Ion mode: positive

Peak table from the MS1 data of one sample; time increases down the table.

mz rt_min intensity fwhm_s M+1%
184.990 16.22 6.6e1 5 -
430.914 16.22 4.9e1 7 -
623.634 16.22 4.5e1 9 -
690.689 16.22 4.1e1 19 -
680.659 16.22 3.8e1 4 -
535.502 16.22 2.9e1 5 -
541.542 16.22 2.7e1 4 -
521.480 16.22 2.7e1 6 -
689.682 16.22 2.6e1 3 -
527.543 16.22 2.2e1 5 -
486.507 16.22 1.9e1 9 -
515.360 16.22 1.7e1 3 -
158.962 16.23 5.4e1 5 -
497.488 16.23 2.2e1 5 -
502.419 16.23 1.6e1 6 -
666.678 16.24 4.4e1 5 -
692.692 16.24 4.1e1 5 -
702.680 16.24 3.3e1 5 -
383.292 16.24 2.5e1 4 -
470.463 16.24 2.4e1 8 -
112.515 16.24 1.8e1 3 -
674.648 16.24 5.1e1 4 -
146.981 16.24 4.7e1 14 -
532.480 16.24 4.0e1 6 -
103.958 16.24 3.3e1 7 -
545.482 16.24 2.3e1 7 -
705.701 16.24 1.9e1 5 -
313.236 16.24 1.6e1 8 -
633.600 16.25 4.3e1 5 -
542.560 16.25 3.5e1 4 -
511.505 16.25 3.1e1 6 -
601.559 16.25 3.0e1 9 -
540.357 16.25 1.5e1 4 -
642.591 16.26 4.4e1 3 -
629.591 16.26 3.4e1 4 -
584.598 16.26 2.6e1 6 -
656.235 16.26 1.7e1 4 -
715.696 16.26 1.6e1 10 -
635.635 16.27 5.4e1 16 -
643.215 16.27 5.0e1 3 -
523.503 16.27 3.8e1 6 -
494.466 16.27 3.6e1 5 -
362.928 16.27 3.4e1 6 -
659.620 16.27 2.8e1 3 -
147.934 16.27 2.3e1 5 -
100.011 16.27 1.4e1 4 -
660.632 16.28 5.7e1 5 -
619.594 16.28 3.9e1 4 -
532.493 16.28 3.5e1 4 -
640.573 16.28 3.5e1 4 -
521.485 16.28 3.3e1 4 -
673.643 16.28 2.5e1 4 -
668.611 16.28 2.3e1 7 -
734.745 16.28 2.1e1 4 -
136.025 16.28 1.9e1 8 -
537.529 16.29 4.7e1 5 -
265.963 16.29 4.1e1 3 -
518.467 16.29 3.0e1 6 -
682.628 16.29 2.1e1 5 -
436.379 16.29 1.8e1 5 -
427.303 16.29 1.7e1 4 -
304.891 16.29 1.3e1 4 -
609.613 16.30 5.3e1 30 -
551.531 16.30 5.0e1 5 -
520.482 16.30 4.9e1 5 -
674.665 16.30 4.8e1 6 -
670.611 16.30 3.3e1 8 -
542.551 16.30 3.3e1 3 -
547.505 16.30 2.9e1 4 -
700.673 16.30 2.8e1 10 -
111.522 16.30 2.7e1 6 -
504.448 16.30 2.6e1 6 -
587.529 16.30 2.3e1 5 -
657.610 16.30 2.2e1 5 -
493.462 16.30 1.4e1 6 -
600.546 16.30 4.8e1 6 -
563.537 16.30 4.3e1 11 -
572.513 16.30 4.3e1 9 -
549.515 16.30 3.6e1 4 -
679.700 16.30 2.7e1 4 -
527.541 16.30 2.7e1 6 -
514.522 16.30 2.7e1 5 -
694.710 16.30 2.4e1 3 -
706.725 16.30 2.3e1 3 -
326.878 16.30 1.2e1 3 -
621.618 16.31 5.7e1 27 -
661.642 16.31 3.7e1 6 -
584.505 16.31 2.6e1 4 -
544.501 16.31 2.4e1 6 -
113.015 16.31 2.3e1 10 -
712.671 16.31 2.0e1 5 -
421.333 16.31 1.8e1 5 -
534.500 16.32 6.3e1 14 -
642.598 16.32 5.0e1 3 -
600.555 16.32 4.9e1 12 -
629.575 16.32 3.2e1 6 -
650.656 16.33 6.6e1 7 -
583.598 16.33 5.2e1 20 -
633.621 16.33 4.6e1 7 -
586.530 16.33 3.9e1 10 -
656.609 16.33 3.6e1 10 -
140.998 16.33 3.2e1 16 -
742.715 16.33 2.0e1 6 -
468.461 16.33 2.0e1 4 -
243.884 16.33 1.3e1 4 -
666.698 16.34 3.7e1 4 -
532.481 16.34 3.6e1 3 -
639.665 16.34 2.6e1 8 -
557.583 16.34 2.1e1 3 -
301.148 16.34 1.3e1 4 -
619.605 16.35 5.8e1 6 -
510.493 16.35 5.6e1 4 -
680.681 16.35 3.5e1 5 -
136.019 16.35 2.6e1 2 -
362.933 16.35 2.6e1 3 -
689.688 16.35 2.4e1 6 -
925.640 16.35 1.3e1 3 -
393.305 16.35 1.1e1 5 -
184.984 16.35 5.4e1 5 -
677.676 16.35 3.1e1 13 -
384.333 16.35 1.2e1 3 -
649.654 16.36 4.5e1 8 -
494.471 16.36 4.4e1 11 -
500.526 16.36 2.7e1 4 -
518.476 16.36 2.6e1 4 -
654.684 16.36 2.1e1 3 -
454.427 16.36 1.8e1 13 -
660.642 16.37 5.8e1 9 64
265.961 16.37 4.3e1 6 -
675.673 16.37 3.5e1 6 -
443.336 16.37 3.1e1 8 -
698.648 16.37 2.8e1 4 -
881.613 16.37 2.3e1 5 -
609.605 16.38 5.2e1 11 -
678.681 16.38 5.0e1 3 -
569.581 16.38 4.4e1 3 -
627.583 16.38 2.1e1 4 -
170.097 16.38 1.9e1 7 -
722.717 16.38 1.1e1 3 -
581.583 16.39 5.7e1 17 -
605.583 16.39 4.9e1 3 -
567.560 16.39 4.7e1 5 -
441.340 16.39 4.6e1 4 -
539.541 16.39 4.2e1 3 -
628.571 16.39 4.2e1 4 -
508.491 16.39 3.9e1 2 -
586.537 16.39 3.7e1 4 -
718.733 16.39 3.5e1 4 -
478.449 16.39 2.7e1 3 -
341.269 16.39 1.6e1 6 -
142.993 16.39 1.5e1 6 -
588.547 16.40 5.6e1 5 -
664.668 16.40 5.6e1 6 -
494.463 16.40 4.2e1 5 -
654.624 16.40 3.5e1 6 -
686.672 16.40 3.0e1 7 -
671.632 16.40 2.1e1 5 -
492.462 16.40 1.9e1 5 -
525.520 16.41 3.8e1 10 -
443.330 16.41 3.6e1 4 -
527.531 16.41 2.8e1 4 -
734.784 16.41 1.8e1 3 -
124.085 16.41 1.0e1 4 -
522.499 16.41 6.6e1 22 -
837.587 16.41 4.9e1 4 -
628.587 16.41 3.9e1 4 -
610.628 16.42 6.3e1 3 -
658.617 16.42 5.1e1 6 -
182.980 16.42 3.0e1 4 -
714.690 16.42 2.5e1 6 -
102.093 16.42 2.0e1 4 -
464.426 16.42 1.8e1 4 -
486.503 16.42 1.7e1 4 -
751.530 16.42 1.4e1 5 -
619.422 16.42 1.2e1 5 -
100.014 16.42 1.2e1 5 -
688.677 16.43 4.4e1 8 -
498.499 16.43 4.1e1 4 -
572.517 16.43 3.6e1 5 -
506.463 16.43 3.4e1 3 -
573.518 16.43 2.3e1 9 -
691.700 16.43 2.2e1 7 -
513.529 16.43 1.7e1 6 -
112.112 16.43 1.6e1 8 -
551.539 16.44 4.1e1 14 -
672.635 16.44 3.8e1 4 -
547.495 16.44 2.6e1 3 -
712.673 16.44 2.2e1 5 -
453.793 16.44 1.9e1 5 -
313.237 16.44 1.9e1 5 -
223.988 16.44 1.6e1 6 -
719.749 16.44 1.5e1 6 -
496.491 16.45 5.0e1 3 -
793.568 16.45 4.2e1 5 -
631.609 16.45 4.1e1 6 -
684.647 16.45 3.1e1 8 -
528.541 16.45 2.4e1 4 -
591.571 16.46 4.7e1 4 -
614.553 16.46 4.6e1 6 -
575.531 16.46 3.9e1 4 -
617.581 16.46 3.5e1 6 -
702.854 16.46 2.5e1 3 -
519.471 16.46 2.3e1 6 -
326.883 16.46 2.0e1 3 -
145.956 16.46 1.5e1 2 -
539.536 16.46 3.2e1 4 -
129.989 16.46 2.8e1 24 -
613.561 16.46 1.8e1 4 -
652.679 16.47 4.0e1 6 -
663.667 16.47 3.5e1 4 -
532.479 16.47 3.1e1 4 -
677.678 16.47 3.0e1 4 -
478.440 16.47 2.0e1 8 -
749.535 16.48 4.5e1 4 -
656.619 16.48 3.6e1 4 -
570.582 16.48 3.0e1 5 -
467.420 16.48 1.2e1 4 -
534.504 16.49 6.5e1 12 -
265.965 16.49 6.1e1 3 -
508.486 16.49 4.5e1 28 -
413.277 16.49 4.3e1 5 -
103.957 16.49 3.7e1 22 -
688.664 16.49 3.5e1 5 -
469.916 16.49 2.4e1 5 -
480.457 16.49 2.4e1 3 -
517.452 16.49 1.5e1 5 -
697.669 16.49 1.4e1 6 -
146.982 16.50 5.4e1 41 -
523.504 16.50 3.7e1 18 -
589.548 16.50 3.3e1 5 -
143.958 16.50 3.3e1 7 -
555.570 16.50 3.0e1 8 -
675.672 16.50 2.5e1 6 -
718.731 16.50 2.4e1 5 -
454.432 16.50 1.1e1 4 -
646.628 16.51 6.6e1 9 -
660.644 16.51 6.1e1 13 -
593.590 16.51 5.6e1 4 -
565.544 16.51 4.6e1 9 -
705.511 16.51 4.2e1 5 -
670.619 16.51 3.6e1 5 -
498.898 16.51 3.6e1 12 -
480.446 16.51 3.1e1 6 -
673.646 16.51 2.9e1 3 -
588.555 16.52 6.7e1 10 -
510.505 16.52 5.6e1 10 -
674.660 16.52 4.7e1 9 -
686.648 16.52 3.4e1 13 -
338.346 16.52 3.2e1 10 -
506.473 16.52 3.0e1 6 -
525.527 16.52 2.8e1 5 -
469.930 16.52 2.4e1 5 -
666.826 16.52 2.1e1 7 -
450.395 16.52 1.5e1 4 -
637.636 16.52 4.1e1 7 -
572.519 16.52 3.2e1 3 -
470.471 16.52 2.4e1 7 -
611.187 16.52 2.1e1 5 -
537.515 16.53 3.8e1 11 -
487.368 16.53 3.2e1 5 -
527.527 16.53 2.6e1 5 -
485.361 16.53 1.4e1 6 -
562.527 16.54 6.6e1 9 -
574.533 16.54 5.1e1 5 -
704.702 16.54 3.1e1 6 -
603.563 16.54 3.0e1 7 -
691.690 16.54 2.8e1 5 -
694.719 16.54 2.7e1 7 -
140.996 16.54 2.6e1 8 -
147.931 16.54 1.8e1 3 -
186.981 16.54 1.5e1 4 -
595.594 16.55 6.5e1 7 -
526.540 16.55 5.8e1 3 -
508.491 16.55 5.7e1 10 -
635.637 16.55 4.4e1 10 -
631.595 16.55 3.3e1 6 -
663.468 16.55 2.2e1 8 -
644.607 16.56 6.4e1 11 -
579.572 16.56 6.4e1 7 -
624.644 16.56 6.3e1 18 -
628.584 16.56 4.8e1 12 -
583.596 16.56 4.0e1 5 -
617.457 16.56 3.9e1 5 -
690.670 16.56 3.8e1 2 -
586.528 16.56 3.7e1 18 -
688.674 16.56 3.5e1 11 -
561.508 16.56 3.1e1 3 -
654.607 16.56 3.0e1 6 -
645.624 16.56 2.7e1 4 -
544.491 16.56 2.6e1 12 -
730.696 16.56 1.9e1 5 -
619.597 16.57 5.5e1 16 -
678.684 16.57 3.8e1 12 -
484.482 16.57 2.8e1 9 -
513.508 16.57 2.7e1 7 -
468.452 16.57 2.3e1 4 -
485.477 16.57 1.3e1 6 -
453.795 16.57 1.2e1 5 -
602.567 16.57 6.7e1 7 -
539.542 16.57 3.6e1 6 -
572.508 16.57 3.2e1 7 -
643.602 16.57 2.3e1 5 -
732.763 16.57 1.6e1 5 -
612.180 16.58 3.1e1 6 -
487.358 16.58 3.1e1 6 -
684.652 16.58 2.8e1 3 -
629.594 16.58 2.5e1 4 -
102.090 16.58 2.1e1 3 -
500.507 16.58 1.9e1 6 -
610.186 16.59 5.8e1 6 -
362.920 16.59 4.4e1 5 -
607.584 16.59 4.1e1 5 -
672.642 16.59 3.8e1 6 -
600.547 16.59 3.6e1 10 -
129.987 16.59 2.8e1 6 -
663.651 16.59 2.6e1 7 -
802.792 16.59 2.2e1 5 -
639.670 16.59 2.1e1 3 -
489.390 16.59 1.3e1 5 -
362.931 16.60 5.8e1 11 -
610.177 16.60 4.7e1 5 -
614.547 16.60 4.1e1 4 -
555.566 16.60 3.8e1 6 -
611.182 16.60 3.5e1 2 -
702.878 16.60 3.1e1 6 -
503.427 16.60 1.5e1 6 -
526.535 16.61 6.0e1 6 -
646.614 16.61 5.9e1 4 -
633.609 16.61 4.4e1 14 -
567.571 16.61 3.6e1 4 -
685.439 16.61 2.3e1 9 -
136.019 16.61 2.1e1 4 -
341.260 16.61 2.0e1 11 -
644.617 16.62 4.9e1 3 -
520.490 16.62 4.5e1 3 -
572.519 16.62 3.3e1 8 -
504.448 16.62 2.0e1 3 -
313.239 16.62 1.9e1 4 -
478.431 16.62 1.8e1 6 -
615.165 16.62 1.1e1 5 -
485.373 16.63 3.9e1 7 -
443.340 16.63 3.5e1 5 -
649.655 16.63 3.4e1 4 -
505.431 16.63 1.6e1 6 -
462.856 16.63 1.4e1 5 -
607.595 16.63 5.9e1 9 -
560.513 16.63 5.3e1 6 -
553.557 16.63 4.1e1 7 -
535.496 16.63 3.1e1 5 -
602.558 16.64 6.2e1 5 -
397.322 16.64 5.4e1 7 -
633.620 16.64 3.9e1 3 -
498.507 16.64 3.6e1 3 -
541.551 16.64 2.5e1 4 -
355.284 16.64 2.4e1 4 -
509.489 16.64 2.3e1 6 -
521.481 16.64 2.1e1 5 -
685.658 16.64 2.0e1 10 -
542.443 16.64 1.1e1 6 -
595.590 16.66 5.2e1 3 -
551.526 16.66 4.4e1 3 -
496.491 16.66 4.0e1 8 -
407.349 16.66 1.9e1 4 -
421.324 16.66 1.8e1 4 -
623.621 16.67 4.4e1 9 -
570.478 16.67 2.4e1 5 -
687.658 16.67 2.0e1 4 -
715.694 16.67 1.6e1 6 -
481.445 16.67 1.2e1 6 -
536.524 16.68 6.6e1 5 -
506.468 16.68 4.2e1 17 -
625.652 16.68 3.2e1 5 -
659.637 16.68 2.5e1 5 -
504.457 16.68 2.2e1 4 -
511.506 16.68 1.8e1 2 -
541.560 16.68 2.3e1 3 -
602.568 16.69 5.9e1 4 -
371.315 16.69 4.4e1 3 -
487.370 16.69 3.7e1 8 -
675.657 16.69 2.9e1 7 -
525.514 16.69 2.7e1 4 -
783.576 16.70 4.3e1 3 -
690.683 16.70 4.3e1 9 50
498.905 16.70 3.9e1 16 -
539.525 16.70 3.4e1 3 -
647.631 16.70 3.1e1 4 -
484.477 16.70 2.9e1 5 -
640.558 16.70 2.4e1 4 -
698.662 16.70 2.4e1 8 -
401.298 16.70 1.5e1 6 -
685.674 16.70 1.5e1 5 -
741.877 16.70 1.2e1 5 -
112.112 16.70 1.1e1 5 -
526.529 16.71 5.8e1 6 -
730.700 16.71 2.0e1 4 -
599.494 16.71 2.0e1 6 -
557.460 16.71 1.8e1 6 -
686.437 16.71 1.4e1 5 -
472.482 16.71 1.4e1 4 -
650.660 16.72 6.1e1 6 -
